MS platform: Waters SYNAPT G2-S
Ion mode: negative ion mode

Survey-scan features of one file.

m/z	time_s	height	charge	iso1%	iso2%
543.297	442	1.6e3	-	-	-
471.242	442	1.2e3	-	-	-
153.092	442	3.6e2	-	-	-
185.119	442	3.5e2	-	-	-
594.275	442	3.4e2	-	-	-
585.303	443	2.4e3	1	33	-
171.103	443	9.2e2	-	-	-
498.257	443	5.1e2	-	-	-
125.025	443	4.1e2	-	-	-
714.504	443	3.8e2	-	-	-
647.341	444	1.2e3	-	-	-
487.305	444	1.2e3	1	51	-
520.909	444	1.0e3	-	-	-
355.247	444	8.8e2	-	-	-
141.093	444	6.2e2	-	-	-
747.556	444	4.7e2	-	-	-
503.336	445	1.4e3	-	-	-
421.221	445	1.2e3	-	-	-
193.124	445	4.7e2	-	-	-
885.546	445	4.4e2	-	-	-
89.025	445	4.2e2	-	-	-
289.091	445	3.9e2	-	-	-
437.214	446	3.4e3	1	28	-
195.101	446	2.3e3	1	18	-
169.087	446	1.4e3	-	-	-
554.315	446	1.2e3	-	-	-
599.289	446	1.2e3	1	47	-
505.201	446	8.9e2	-	-	-
319.155	446	6.4e2	-	-	-
559.249	446	5.2e2	-	-	-
421.258	446	5.0e2	-	-	-
289.182	446	4.9e2	-	-	-
564.331	446	3.4e2	-	-	-
399.236	447	2.4e3	-	-	-
491.261	447	1.8e3	1	36	-
417.189	447	1.6e3	-	-	-
599.285	447	1.6e3	1	37	-
313.181	447	1.3e3	-	-	-
310.164	447	8.8e2	1	35	-
349.202	447	8.1e2	-	-	-
